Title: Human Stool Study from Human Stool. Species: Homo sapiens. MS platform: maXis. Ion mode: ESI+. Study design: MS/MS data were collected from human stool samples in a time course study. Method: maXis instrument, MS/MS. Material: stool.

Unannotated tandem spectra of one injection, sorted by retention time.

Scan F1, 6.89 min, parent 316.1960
123.041	15
129.071	4
135.116	5
138.092	4
145.094	4
154.999	4
157.108	4
157.135	4
161.084	6
163.035	5
166.991	5
171.117	5
185.058	9
187.093	5
189.053	5
194.112	5
199.034	6
203.143	6
213.049	5
213.125	5
222.794	4
225.111	4
230.105	4
243.764	4
245.110	4
246.123	100
247.126	25
248.135	6
256.027	4
256.072	7
257.076	7
257.158	5
299.143	4
300.026	17
314.301	5
316.200	73

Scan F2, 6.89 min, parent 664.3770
102.065	19
133.084	39
144.076	16
146.088	19
150.090	18
166.087	40
168.100	23
174.071	15
177.109	29
180.098	81
188.101	18
207.782	20
213.108	16
235.118	23
248.124	15
258.105	15
272.146	20
285.152	16
300.162	15
313.139	20
370.168	17
396.160	16
409.183	17
414.217	59
415.218	99
416.226	24
432.290	17
464.187	18
522.322	16
539.297	27
540.299	51
541.308	47
542.306	15
657.368	18
662.356	25
664.372	100

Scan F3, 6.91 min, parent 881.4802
168.099	4
180.101	10
293.185	4
297.125	5
385.310	7
386.313	6
420.227	3
424.255	4
442.203	4
462.200	5
464.217	100
465.219	28
466.220	10
564.291	3
587.286	4
589.302	54
590.302	22
591.307	8
629.300	7
630.308	3
754.381	18
755.388	11
756.385	11
757.390	4
879.455	6
881.477	19

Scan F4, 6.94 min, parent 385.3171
95.051	100
99.047	26
107.091	25
108.082	30
119.087	22
123.112	19
126.092	31
131.091	21
133.101	34
135.117	26
143.091	19
144.089	19
145.104	32
147.117	25
149.095	19
150.092	20
159.121	25
166.090	39
168.104	34
173.138	24
175.147	19
180.103	38
183.070	28
185.140	21
187.152	20
199.142	20
205.160	20
213.166	24
219.098	38
227.182	19
229.196	26
237.104	46
258.087	19
260.126	26
291.088	25
314.141	52

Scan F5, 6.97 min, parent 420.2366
130.067	22
145.105	4
164.073	3
166.089	29
167.093	4
168.106	4
180.106	13
235.128	3
277.139	3
280.125	3
286.030	4
295.150	100
296.153	20
297.155	4
303.173	3

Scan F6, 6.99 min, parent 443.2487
95.052	32
105.070	50
107.088	30
133.101	36
135.118	43
137.061	34
145.104	57
158.074	32
161.133	35
168.104	100
169.102	37
171.079	43
180.102	33
181.108	31
183.116	37
185.096	86
185.136	48
187.149	33
189.122	33
199.115	52
203.096	31
211.114	35
230.089	34
237.158	34
249.127	31
251.155	59
252.161	34
265.151	34
279.134	33
287.132	37
290.140	30
297.126	30
313.187	30
389.222	32
407.225	46
443.242	46

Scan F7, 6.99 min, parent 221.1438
93.034	10
99.082	8
103.053	9
105.073	16
106.073	8
109.068	10
118.037	10
119.065	9
119.091	9
121.030	16
128.069	17
135.089	10
142.080	8
143.086	16
144.045	10
149.024	100
150.027	9
151.025	9
155.080	9
156.047	9
160.052	9
163.123	9
165.052	10
167.086	8
168.092	8
175.173	9
177.132	13
185.133	19
188.072	8
188.143	9
189.068	10
190.995	17
194.208	8
202.110	8
207.037	15
209.013	15

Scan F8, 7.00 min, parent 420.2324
108.081	6
130.067	100
131.070	8
150.092	6
166.085	9
168.103	46
169.108	5
180.102	41
181.105	3
293.188	15
295.146	25
296.152	7

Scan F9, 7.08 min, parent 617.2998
120.081	5
133.088	4
136.078	4
146.090	3
148.076	100
149.079	8
150.092	4
166.086	57
167.089	8
168.102	4
180.101	11
231.151	3
241.132	4
273.160	19
274.164	6
283.145	12
291.171	8
295.147	3
299.141	4
301.156	15
302.155	6
313.154	3
357.146	3
446.211	4
492.214	6

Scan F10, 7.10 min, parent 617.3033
120.083	8
133.089	7
136.074	5
144.079	5
146.071	5
146.099	5
148.076	100
149.079	8
166.087	61
167.090	5
168.104	9
177.111	7
180.103	23
203.091	9
241.135	8
255.143	6
257.158	6
273.162	24
274.169	7
283.147	10
284.149	8
285.158	7
291.175	16
299.143	5
301.157	35
302.159	6
303.167	6
311.139	6
312.161	5
313.157	7
315.169	7
323.133	7
327.170	5
345.141	5
476.227	6
615.180	7

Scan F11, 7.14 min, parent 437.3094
105.072	40
109.103	41
110.102	24
119.090	42
125.100	30
129.075	26
134.097	36
144.083	80
145.106	28
147.119	49
148.080	25
150.093	37
159.119	31
166.096	27
168.105	49
180.102	49
204.178	100
210.152	28
213.166	25
227.177	25
241.192	24
247.168	26
257.077	27
258.186	39
267.209	88
276.199	97
302.103	27
307.205	26
315.165	29
316.177	25
322.213	28
339.229	56
340.231	44
381.318	29
435.245	30
437.310	57

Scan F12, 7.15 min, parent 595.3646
126.096	3
180.106	100
181.109	11
303.177	8
305.191	5
345.189	12
470.277	13
471.281	5
595.362	8

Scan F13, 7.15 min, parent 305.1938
88.076	8
107.082	9
108.081	8
120.084	12
121.090	21
121.114	13
134.069	10
134.102	9
136.077	8
138.095	8
146.111	9
148.064	9
155.199	9
163.102	8
168.103	12
172.082	8
180.106	100
181.110	11
191.080	9
192.017	9
195.085	8
199.130	19
200.144	9
205.094	10
206.052	10
215.160	11
221.142	9
222.115	8
226.132	10
242.155	8
243.027	10
243.154	39
244.157	18
245.164	14
246.163	8
274.169	10

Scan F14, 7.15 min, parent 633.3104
106.069	14
133.089	12
164.075	13
166.090	28
167.091	11
168.103	18
177.116	15
180.068	21
180.107	96
181.113	12
255.159	28
265.095	11
285.166	89
286.168	15
287.181	47
288.188	18
293.201	14
297.128	14
299.148	67
300.156	14
301.160	14
311.145	26
312.151	22
313.160	13
316.191	11
347.168	41
418.225	17
420.243	19
446.220	50
447.224	28
448.227	16
462.214	19
464.232	100
465.230	13
466.240	17
617.361	12

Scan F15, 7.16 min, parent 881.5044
180.107	10
194.119	3
293.190	3
297.127	7
299.144	4
303.174	3
347.166	4
464.230	100
465.232	26
466.238	5
587.301	3
589.319	68
590.322	23
591.323	9
756.418	5
881.504	29

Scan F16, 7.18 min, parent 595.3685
126.094	5
180.107	100
181.110	13
299.186	6
300.187	4
303.179	11
305.195	6
345.191	13
347.163	3
470.279	23
471.278	5
595.365	17

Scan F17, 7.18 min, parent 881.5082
180.106	11
181.109	3
255.152	4
276.127	3
293.194	9
297.132	6
299.144	3
305.193	6
347.169	4
370.211	4
417.218	4
464.232	100
465.234	31
466.242	10
467.240	4
585.321	4
589.323	67
590.321	27
591.334	9
595.374	3
648.255	4
756.421	5
757.423	4
879.496	3
881.506	36

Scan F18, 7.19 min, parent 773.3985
144.082	32
148.079	20
155.090	18
166.092	23
168.106	24
175.088	18
180.107	100
181.113	28
194.119	19
293.194	19
294.198	20
298.150	23
303.131	18
303.179	18
303.223	19
305.192	35
306.198	20
314.145	49
355.169	19
356.120	54
358.139	71
439.237	23
440.261	21
464.230	20
479.187	23
481.217	38
482.237	44
483.227	83
484.225	46
484.266	24
604.343	34
648.321	57
649.325	20
712.451	21
769.445	19
773.403	55

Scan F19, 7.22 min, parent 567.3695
102.070	27
123.085	16
124.077	22
130.095	19
131.111	13
133.088	32
134.097	22
136.116	68
137.120	18
143.081	14
146.096	17
150.095	44
161.133	13
165.099	23
166.094	18
168.105	21
173.129	13
177.114	13
179.073	16
180.106	100
180.138	14
181.108	22
245.156	13
259.189	31
260.187	14
273.168	15
275.184	20
293.195	15
327.208	13
349.203	13
421.228	19
442.229	14
502.334	14
527.286	13
565.295	15
565.385	17

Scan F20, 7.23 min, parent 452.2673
95.093	4
107.090	4
108.085	3
130.067	9
131.074	5
132.085	7
133.106	4
145.102	12
148.078	3
149.133	4
158.082	3
160.080	100
161.083	13
161.135	4
165.088	3
166.089	3
168.108	11
169.107	4
180.108	22
185.132	5
195.068	3
225.113	3
229.142	3
231.146	3
301.171	4
326.160	3
381.321	4
393.157	3
399.334	4

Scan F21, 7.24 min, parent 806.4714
102.066	5
122.099	4
129.104	3
155.075	4
166.093	5
168.070	3
168.105	5
180.107	100
181.110	10
192.122	5
206.084	4
207.127	3
210.120	12
211.123	3
215.141	4
222.081	10
222.115	3
223.095	5
228.065	4
259.187	4
293.189	8
305.195	14
327.172	3
389.176	5
389.210	7
419.261	4
422.251	4
463.285	3
514.304	40
515.233	5
515.305	12
516.301	4
528.254	4
721.194	3
760.437	4
806.475	4

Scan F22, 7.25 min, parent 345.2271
118.068	6
146.065	31
147.060	16
148.062	5
158.069	6
160.071	8
161.073	10
162.057	9
170.063	10
172.043	9
173.074	6
184.081	14
185.080	10
186.086	6
187.094	10
198.096	9
199.096	5
201.073	8
201.107	5
205.065	7
206.073	17
207.080	10
215.089	5
216.072	19
219.081	14
240.239	15
241.240	6
283.230	5
284.208	45
284.248	6
285.205	100
285.252	4
286.207	20
299.219	6
327.216	5
345.224	39

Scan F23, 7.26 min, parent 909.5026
126.057	5
138.095	8
150.097	5
168.107	6
180.106	100
181.110	23
283.152	7
284.160	4
285.136	5
293.196	6
303.179	6
305.194	18
305.243	4
306.200	5
311.148	8
313.168	4
407.245	4
436.231	11
437.240	6
438.255	5
442.281	18
443.286	9
444.284	5
448.230	5
462.218	8
464.235	5
480.232	10
573.328	13
574.325	9
587.304	20
588.313	6
589.312	4
599.301	4
604.250	4
605.309	12
617.319	9

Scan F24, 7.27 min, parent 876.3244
108.087	20
126.057	100
136.112	24
163.058	21
168.102	33
180.105	62
181.112	21
205.077	25
220.106	22
241.094	21
258.101	22
273.203	18
275.187	22
276.116	40
292.109	18
292.143	19
293.157	18
293.189	20
298.129	28
299.135	31
303.176	20
305.194	25
331.377	21
337.169	19
417.343	19
421.146	21
423.254	22
425.264	25
438.177	22
444.240	18
464.245	41
568.209	20
586.280	30
589.315	23
816.962	19
874.426	23

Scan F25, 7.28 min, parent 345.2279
118.067	6
146.064	39
147.060	16
159.071	5
160.068	5
161.076	12
162.058	11
170.066	8
171.067	4
172.045	16
172.079	5
175.094	4
184.081	21
185.080	10
187.093	11
189.070	6
198.095	5
200.099	5
201.070	7
202.093	4
205.066	5
206.073	16
207.082	5
215.087	4
216.072	8
219.083	19
220.086	5
222.119	5
240.239	9
253.136	4
282.193	4
284.209	30
285.206	100
286.208	15
310.191	4
345.228	31

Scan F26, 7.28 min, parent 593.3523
134.102	3
136.115	3
166.092	4
180.107	100
181.111	13
259.188	6
299.183	6
300.187	4
301.164	31
302.168	6
303.179	10
305.197	4
345.191	9
347.169	7
468.262	3
470.280	22
471.285	6

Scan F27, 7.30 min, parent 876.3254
126.059	60
141.060	21
143.073	25
145.051	23
166.086	21
168.070	25
168.105	28
173.090	18
180.108	100
181.110	23
217.106	19
240.097	50
258.104	45
276.119	27
279.212	20
293.200	44
299.144	19
305.198	50
347.184	19
350.666	19
408.180	22
420.238	19
423.197	18
425.264	20
438.176	21
461.132	18
464.241	20
551.212	18
574.296	22
585.298	22
587.296	24
595.374	31
664.304	23
694.451	18
734.345	18
874.565	30

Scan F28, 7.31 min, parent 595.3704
136.116	7
180.108	100
181.111	11
300.189	3
301.165	8
303.181	17
304.184	4
305.196	5
345.192	7
426.290	6
470.282	12
471.283	3
595.367	7

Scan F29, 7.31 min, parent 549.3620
124.083	3
132.085	3
134.101	19
135.104	3
180.108	100
181.111	12
255.158	6
257.173	33
258.176	6
305.195	5

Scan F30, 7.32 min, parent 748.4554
126.096	4
129.105	3
135.114	4
138.092	3
152.073	3
163.087	4
164.075	5
168.106	8
180.108	100
181.110	21
206.088	3
207.111	4
243.165	3
285.201	5
289.171	4
293.195	6
294.197	3
303.178	5
305.194	18
319.148	4
331.176	38
332.181	8
353.241	4
367.180	4
417.339	3
455.281	4
456.265	62
457.270	25
458.272	4
464.243	3
478.123	3
533.286	3
549.363	3
583.277	3
593.075	4
745.480	3

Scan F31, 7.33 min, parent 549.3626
132.085	4
134.101	20
180.108	100
181.110	15
257.173	40
258.177	8
305.197	4
424.272	4

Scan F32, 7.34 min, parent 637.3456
180.107	20
181.111	4
315.178	4
345.156	100
346.158	18
347.165	4

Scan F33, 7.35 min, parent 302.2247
91.060	12
93.074	21
95.088	25
97.072	17
105.075	12
107.088	28
109.106	45
109.128	11
119.090	39
120.085	17
121.107	18
123.100	11
123.120	36
127.079	13
133.107	34
134.103	12
135.120	19
146.110	14
147.120	19
148.084	12
149.136	11
151.120	12
159.059	14
164.988	11
165.169	100
166.083	12
180.108	50
186.091	12
189.168	74
190.172	13
207.183	28
214.161	12
216.116	12
229.143	27
259.191	13
260.196	13

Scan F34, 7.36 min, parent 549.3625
132.085	4
134.100	28
135.104	4
136.116	3
150.095	3
180.107	100
181.111	15
255.156	5
257.172	45
258.177	9
299.188	6
300.192	7
305.194	6
422.254	3
424.281	4
547.369	7
549.360	5

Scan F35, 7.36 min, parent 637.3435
147.126	5
149.106	4
168.111	5
171.104	5
180.106	42
181.116	4
187.121	5
194.123	5
200.043	4
220.044	4
236.146	4
254.144	4
267.168	5
293.197	4
313.166	4
315.180	12
316.182	4
317.181	4
323.151	4
327.143	4
341.195	4
345.156	100
346.159	25
347.150	7
347.193	3
420.254	4
432.705	6
467.249	4
494.223	4
511.186	4
512.268	4
567.316	4
595.370	6
634.392	4
634.431	4
635.400	4

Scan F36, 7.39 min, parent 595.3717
124.080	4
180.109	100
181.111	10
303.182	23
304.184	5
305.195	4
345.193	4
470.282	6

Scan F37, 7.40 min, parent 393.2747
105.073	33
107.089	15
119.090	15
121.107	17
131.089	19
133.106	22
135.121	14
145.108	37
147.122	51
149.137	21
159.121	38
161.136	34
163.154	14
173.139	26
185.139	18
187.155	17
189.168	13
199.154	28
201.169	36
202.174	14
213.171	27
215.186	100
216.191	14
231.179	15
233.197	19
241.166	13
247.179	17
261.193	18
309.270	33
319.254	13
327.280	60
337.265	24
355.274	64
372.154	24
373.285	18
393.276	76

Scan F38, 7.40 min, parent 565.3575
109.105	13
122.099	18
124.081	13
129.106	11
134.102	12
150.097	24
151.118	10
166.090	26
168.107	20
180.106	100
181.112	15
207.151	10
236.048	14
236.171	10
245.173	21
247.187	12
257.176	11
261.170	20
269.159	11
273.168	51
274.170	20
275.190	18
291.181	92
292.184	10
293.193	11
299.144	10
303.170	14
305.196	15
314.153	11
363.229	12
419.208	11
420.248	11
440.272	20
442.239	12
527.343	10
563.371	16

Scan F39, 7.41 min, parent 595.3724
180.109	100
181.111	12
303.181	21
304.184	5
305.196	3
470.283	6

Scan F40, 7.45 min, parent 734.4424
120.089	7
126.099	8
140.072	5
150.061	6
150.087	4
168.107	10
178.126	4
180.107	100
181.112	21
243.138	6
250.127	5
273.168	5
293.209	5
301.140	5
303.186	9
305.200	10
306.206	4
315.182	6
316.148	4
317.162	35
318.163	5
319.172	4
322.203	4
344.186	4
380.108	4
442.249	53
443.254	13
444.238	6
509.276	6
537.210	4
547.333	5
563.294	4
606.298	5
618.363	4
636.753	4
732.310	6
